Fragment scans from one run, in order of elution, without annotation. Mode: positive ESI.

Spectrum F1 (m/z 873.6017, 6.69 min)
206.137;2% 263.106;2% 273.193;2% 412.366;2% 505.340;2% 525.351;2% 737.510;2% 795.565;2% 869.659;3% 870.623;3% 871.121;6% 871.625;6% 872.099;3% 873.603;100%

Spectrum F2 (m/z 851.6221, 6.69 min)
101.091;28% 108.081;42% 115.071;33% 117.087;45% 157.120;37% 166.124;36% 173.116;23% 175.131;100% 195.149;38% 204.155;34% 233.175;57% 263.198;18% 271.204;18% 465.351;20%

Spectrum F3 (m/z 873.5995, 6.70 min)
101.090;2% 159.134;2% 215.146;6% 217.120;2% 244.167;4% 389.272;3% 505.336;2% 705.445;2% 822.228;2% 853.601;2% 870.680;2% 871.127;4% 871.622;14% 873.601;100%

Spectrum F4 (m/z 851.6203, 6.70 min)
101.092;25% 108.081;43% 117.088;81% 137.105;52% 166.124;23% 175.132;51% 176.134;20% 195.146;20% 204.153;28% 233.173;100% 262.197;53% 291.213;35% 320.238;29% 349.263;46%

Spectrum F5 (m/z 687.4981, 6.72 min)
87.039;35% 99.076;29% 108.081;78% 115.072;32% 117.087;100% 137.105;32% 166.127;52% 175.130;68% 195.801;19% 204.154;18% 233.175;74% 291.216;26% 425.308;16% 685.438;29%

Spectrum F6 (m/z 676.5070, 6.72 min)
175.131;6% 233.174;4% 337.104;36% 338.108;6% 365.136;100% 366.140;11%

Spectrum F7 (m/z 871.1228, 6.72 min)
117.087;62% 175.133;44% 243.156;33% 244.168;34% 255.156;34% 267.176;36% 364.249;29% 447.303;34% 621.417;41% 679.432;36% 867.599;54% 868.607;30% 868.649;40% 871.119;100%

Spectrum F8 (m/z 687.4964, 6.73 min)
87.040;16% 99.077;21% 108.081;53% 115.070;25% 115.109;16% 117.087;100% 137.101;40% 166.127;17% 173.151;15% 175.131;94% 185.134;17% 233.174;58% 291.218;16% 685.436;21%

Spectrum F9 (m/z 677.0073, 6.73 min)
117.088;12% 337.105;40% 338.102;5% 365.136;100% 366.137;16%

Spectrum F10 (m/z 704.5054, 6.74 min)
115.073;10% 175.131;7% 195.151;5% 244.171;4% 345.236;4% 365.135;100% 366.140;10% 418.789;4% 679.473;5% 696.846;4% 701.491;5% 702.443;4%

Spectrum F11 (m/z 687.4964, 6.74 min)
87.039;21% 99.075;29% 108.082;55% 115.073;26% 117.087;100% 137.105;37% 166.125;33% 173.150;23% 175.130;82% 195.147;24% 214.154;24% 233.175;40% 243.175;21% 291.219;24%

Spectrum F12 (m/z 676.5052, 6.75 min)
117.087;15% 173.153;10% 175.136;7% 233.174;7% 337.106;47% 338.104;8% 365.136;100% 366.138;11%

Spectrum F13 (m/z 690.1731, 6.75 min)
108.081;49% 115.107;47% 117.087;100% 137.104;57% 173.149;44% 175.133;56% 185.133;47% 186.122;38% 214.154;69% 233.176;39% 243.176;40% 273.187;39% 429.280;43% 505.335;40%

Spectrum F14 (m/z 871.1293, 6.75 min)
117.086;42% 215.147;100% 264.000;40% 273.182;71% 287.174;46% 389.247;71% 437.286;43% 563.371;62% 582.378;44% 727.771;48% 853.933;43% 867.094;40% 867.613;94% 871.131;88%

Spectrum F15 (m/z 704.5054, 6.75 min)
115.071;9% 117.088;7% 137.105;5% 173.154;7% 195.148;6% 233.176;16% 261.140;6% 305.874;10% 325.221;10% 365.136;100% 366.142;15% 380.249;7% 409.262;7% 467.815;6%

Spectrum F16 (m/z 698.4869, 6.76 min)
117.087;5% 157.101;4% 186.122;4% 247.827;7% 371.243;4% 380.251;5% 409.268;5% 409.773;5% 438.284;4% 467.308;5% 496.328;5% 696.002;5% 696.510;9% 698.486;100%

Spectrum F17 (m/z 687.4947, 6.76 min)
81.026;15% 99.075;20% 108.083;45% 115.071;23% 115.108;28% 117.087;100% 137.103;14% 157.118;28% 166.125;28% 173.150;29% 175.132;70% 214.156;18% 233.173;38% 291.216;17%

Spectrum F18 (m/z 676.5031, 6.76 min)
115.108;10% 117.088;21% 173.152;14% 175.129;9% 231.194;4% 233.175;5% 337.103;31% 365.136;100% 366.140;14%

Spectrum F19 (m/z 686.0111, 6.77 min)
87.039;20% 99.076;15% 108.082;35% 115.072;21% 117.087;100% 137.104;27% 166.126;36% 173.151;34% 175.131;80% 185.133;20% 214.154;31% 233.171;36% 243.172;14% 291.216;16%

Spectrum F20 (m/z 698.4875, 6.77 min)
117.087;3% 173.153;5% 185.133;4% 186.123;5% 244.164;4% 248.164;4% 267.181;4% 389.249;5% 438.289;8% 447.293;4% 467.317;5% 496.326;3% 696.008;5% 698.486;100%

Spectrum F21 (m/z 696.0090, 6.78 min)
81.025;51% 117.087;77% 157.119;61% 186.120;62% 267.173;49% 380.243;68% 389.252;50% 409.266;87% 438.291;100% 447.290;68% 467.307;76% 467.810;68% 496.324;62% 696.013;54%

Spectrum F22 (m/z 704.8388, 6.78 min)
99.076;9% 108.082;8% 117.087;13% 175.130;13% 186.125;5% 233.175;10% 261.135;10% 283.262;8% 291.214;8% 306.202;10% 365.135;100% 366.141;13% 380.243;5% 702.544;6%

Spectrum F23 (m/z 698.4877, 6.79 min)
81.027;4% 99.077;3% 115.108;3% 117.088;5% 173.151;4% 186.122;6% 267.179;6% 409.264;6% 438.284;5% 467.309;6% 496.330;4% 696.007;9% 696.509;5% 698.487;100%

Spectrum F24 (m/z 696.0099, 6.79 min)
99.075;96% 117.088;100% 137.104;63% 175.128;67% 214.153;65% 215.142;58% 380.251;69% 389.250;70% 409.266;54% 438.288;90% 447.289;65% 467.316;78% 525.359;63% 696.003;58%

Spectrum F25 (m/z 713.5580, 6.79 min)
87.042;15% 115.108;28% 117.089;17% 233.173;13% 273.192;15% 505.330;14% 679.459;17% 710.500;15% 710.795;32% 711.134;23% 711.461;22% 711.564;49% 711.617;15% 713.551;100%

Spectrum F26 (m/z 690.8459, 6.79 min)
81.026;67% 108.082;75% 115.108;70% 117.087;97% 137.105;61% 166.125;59% 173.152;89% 175.132;100% 185.132;75% 195.804;42% 214.155;79% 231.194;46% 233.175;78% 505.333;51%

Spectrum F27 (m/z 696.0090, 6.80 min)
99.077;46% 117.087;60% 173.151;57% 175.130;72% 186.125;67% 233.174;43% 244.163;49% 267.178;70% 273.188;48% 409.261;64% 438.291;73% 447.295;45% 525.349;44% 696.014;100%

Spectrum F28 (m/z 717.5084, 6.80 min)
173.151;18% 175.133;16% 244.172;15% 321.189;15% 409.267;16% 495.269;25% 496.328;16% 552.331;19% 621.421;18% 713.559;28% 714.554;100% 715.487;22% 715.537;18% 715.590;21%

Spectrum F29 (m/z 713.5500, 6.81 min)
87.040;14% 99.073;19% 117.089;35% 157.118;17% 175.131;17% 186.122;24% 233.169;12% 447.295;13% 621.413;12% 710.785;11% 711.145;19% 711.572;41% 711.799;18% 713.553;100%

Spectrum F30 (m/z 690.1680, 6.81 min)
81.025;44% 99.075;42% 108.081;81% 115.108;53% 117.086;56% 137.106;29% 166.127;40% 173.153;100% 175.131;78% 214.153;53% 233.174;58% 272.194;33% 273.192;32% 563.380;29%

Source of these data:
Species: Homo sapiens
Mass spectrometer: maXis
Clinical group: healthy
Material: skin
Title: DrugMetabolism
Keywords: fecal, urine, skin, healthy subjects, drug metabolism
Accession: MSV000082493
